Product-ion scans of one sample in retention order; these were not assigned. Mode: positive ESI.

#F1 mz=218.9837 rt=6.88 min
++++, above 60% of base peak | 154.941 172.952
++, 5-25% | 90.055 136.931 147.033 177.957 178.002 190.962 191.059
+, below 5% | 84.960 89.060 131.001 133.017 141.958 173.048 184.097 196.013 202.107

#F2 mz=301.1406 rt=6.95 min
++++, above 60% of base peak | 269.044
+++, 25-60% | 236.941 283.059 301.140
++, 5-25% | 95.086 119.049 158.996 180.974 198.985 219.897 221.033 237.907 239.043 241.158 254.951 270.047 283.168 284.062

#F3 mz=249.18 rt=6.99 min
++++, above 60% of base peak | 161.096
++, 5-25% | 118.078 129.003 143.019 150.067 160.124 162.099 176.119 184.969 189.024 231.101
+, below 5% | 133.101 147.013 155.019 179.990 189.091 202.980 203.106

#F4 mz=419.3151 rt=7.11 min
++++, above 60% of base peak | 149.023
+++, 25-60% | 71.086
++, 5-25% | 57.071 85.102 150.027
+, below 5% | 167.033 214.917 232.928

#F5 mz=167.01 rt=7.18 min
++++, above 60% of base peak | 84.960
+++, 25-60% | 102.970
++, 5-25% | 120.981 125.986
+, below 5% | 56.966 67.055 103.956 105.034 105.963 107.086 111.021 111.092 120.081 121.101 143.997 145.009 149.023 149.045

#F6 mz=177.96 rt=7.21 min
++++, above 60% of base peak | 149.023
++, 5-25% | 101.950 119.960 128.951 137.971 142.976 150.026
+, below 5% | 59.050 73.029 84.960 96.961 105.034 131.001 135.945 154.941 160.987 161.012 172.952

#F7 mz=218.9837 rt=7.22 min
++++, above 60% of base peak | 154.941 172.952
++, 5-25% | 90.055 136.931 147.033 173.048 177.957 178.002 190.962 191.059 202.107
+, below 5% | 89.060 133.017 141.958 163.947 184.096 195.968 196.012

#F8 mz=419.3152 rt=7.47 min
++++, above 60% of base peak | 149.023
+++, 25-60% | 71.086
++, 5-25% | 57.071 85.102 150.026
+, below 5% | 214.917 232.927

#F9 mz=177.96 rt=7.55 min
++++, above 60% of base peak | 149.023
++, 5-25% | 101.950 119.960 128.951 137.971 142.976 150.026
+, below 5% | 59.050 73.029 84.960 96.961 114.971 135.945 154.941 159.080 160.987 161.012 172.952

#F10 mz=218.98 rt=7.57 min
++++, above 60% of base peak | 154.941 172.952
++, 5-25% | 90.055 136.931 147.033 173.048 177.957 178.002 190.962 191.059
+, below 5% | 84.960 89.060 133.017 141.958 184.096 195.967 196.012 202.107

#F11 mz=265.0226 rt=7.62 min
++++, above 60% of base peak | 154.941 158.996 172.952
+++, 25-60% | 98.976 144.980 170.996 177.957 195.968 219.149
++, 5-25% | 84.960 116.986 122.071 136.931 162.991 177.007 177.090 205.001 218.983

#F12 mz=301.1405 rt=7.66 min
++++, above 60% of base peak | 269.044
+++, 25-60% | 236.941 283.059 301.140
++, 5-25% | 95.086 119.049 158.996 180.975 198.985 203.052 218.909 219.897 221.033 237.908 254.952 270.047 283.169 284.062

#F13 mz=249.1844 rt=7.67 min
++++, above 60% of base peak | 161.096
++, 5-25% | 118.078 129.003 143.019 150.067 160.124 162.099 176.119 184.969 189.024 231.101
+, below 5% | 133.101 147.013 179.990 189.090 202.979 203.106 249.184

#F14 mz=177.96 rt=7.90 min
++++, above 60% of base peak | 149.023
++, 5-25% | 101.950 119.960 128.951 135.945 137.971 142.976 150.026
+, below 5% | 59.050 73.029 84.960 96.961 105.034 114.971 154.941 160.986 161.012 172.952

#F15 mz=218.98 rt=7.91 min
++++, above 60% of base peak | 154.941 172.952
++, 5-25% | 90.055 136.931 147.032 173.048 177.957 178.002 190.962 191.059
+, below 5% | 84.960 89.060 131.001 141.958 163.946 177.007 195.967 202.107

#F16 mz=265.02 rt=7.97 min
++++, above 60% of base peak | 154.941 158.996 172.952 219.149
+++, 25-60% | 98.976 144.980 170.996 177.957
++, 5-25% | 84.960 116.986 122.071 136.931 162.991 177.007 177.091 195.968 218.983 219.017

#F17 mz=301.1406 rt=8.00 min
++++, above 60% of base peak | 269.044
+++, 25-60% | 283.059 301.140
++, 5-25% | 84.960 95.086 119.049 158.996 180.974 198.985 218.910 219.897 236.940 237.908 254.952 270.047 273.185 283.169 284.063

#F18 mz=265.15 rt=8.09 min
++++, above 60% of base peak | 265.154
++, 5-25% | 144.980 154.941 158.996 172.952 219.149
+, below 5% | 98.976 116.986 122.071 136.931 162.991 170.996 177.090 177.957 195.968 200.972 219.017 220.152

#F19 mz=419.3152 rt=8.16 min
++++, above 60% of base peak | 149.023
+++, 25-60% | 71.086
++, 5-25% | 57.071 85.102 150.026
+, below 5% | 167.034 214.917 232.928

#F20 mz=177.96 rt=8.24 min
++++, above 60% of base peak | 149.023
++, 5-25% | 101.950 119.960 128.951 135.945 137.971 150.026
+, below 5% | 59.050 73.029 84.960 85.029 96.961 105.034 142.976 154.941 160.987 161.012 172.952

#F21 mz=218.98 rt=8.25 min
++++, above 60% of base peak | 154.941 172.952
++, 5-25% | 90.055 136.931 147.033 173.048 177.957 178.002 190.962 191.059
+, below 5% | 69.071 84.960 89.060 133.017 141.958 177.007 195.968 202.107

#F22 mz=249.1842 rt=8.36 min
++++, above 60% of base peak | 161.096
++, 5-25% | 118.078 129.003 133.101 150.067 160.124 162.099 176.119 184.969 189.024 203.106 231.101
+, below 5% | 84.960 143.019 147.014 189.090 202.980 249.184

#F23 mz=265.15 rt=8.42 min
++++, above 60% of base peak | 265.154
++, 5-25% | 219.149
+, below 5% | 60.081 98.976 116.986 122.071 136.931 144.980 154.941 158.996 162.991 170.996 172.952 177.007 177.090 177.957 195.968 220.152

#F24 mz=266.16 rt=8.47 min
++++, above 60% of base peak | 219.149 266.157
++, 5-25% | 98.984 220.152 221.033
+, below 5% | 59.050 60.081 81.070 95.086 98.976 118.065 132.080 154.941 158.996 172.952 177.091 197.012 239.043

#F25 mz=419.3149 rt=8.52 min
++++, above 60% of base peak | 149.023
+++, 25-60% | 71.086
++, 5-25% | 57.071 85.102 150.026
+, below 5% | 72.089 214.917 232.928

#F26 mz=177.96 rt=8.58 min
++++, above 60% of base peak | 149.023
++, 5-25% | 101.950 119.960 128.951 135.945 137.971 150.026
+, below 5% | 59.050 84.960 96.961 105.034 107.951 114.972 131.085 142.976 154.941 160.987 161.012

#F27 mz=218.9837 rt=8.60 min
++++, above 60% of base peak | 154.941 172.952
+++, 25-60% | 136.931
++, 5-25% | 147.033 173.048 178.002 190.962 191.059
+, below 5% | 56.965 69.070 84.960 89.060 90.055 133.017 141.958 177.957 200.947 202.107

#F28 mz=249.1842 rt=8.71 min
++++, above 60% of base peak | 161.096
++, 5-25% | 118.078 129.003 150.067 160.124 162.099 176.119 184.969 189.024 231.101
+, below 5% | 84.960 133.101 143.019 147.013 179.990 189.091 203.106 249.184

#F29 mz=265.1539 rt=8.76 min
++++, above 60% of base peak | 265.154
++, 5-25% | 219.149
+, below 5% | 60.081 98.976 136.931 144.980 154.941 158.996 170.996 172.952 177.090 177.957 220.152

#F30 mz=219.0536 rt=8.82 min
++++, above 60% of base peak | 154.941 172.952
++, 5-25% | 90.055 136.931 147.032 173.048 177.957 190.962 191.058
+, below 5% | 84.960 89.060 141.958 163.946 178.002 195.967 200.946 202.107 219.053

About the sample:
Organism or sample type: Aspergillus wentii
Acquired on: Q Exactive
Study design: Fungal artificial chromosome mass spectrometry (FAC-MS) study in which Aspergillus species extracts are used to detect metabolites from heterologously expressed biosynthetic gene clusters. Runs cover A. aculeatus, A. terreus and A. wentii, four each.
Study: FAC-MS A terreus
Keywords: FAC-MS
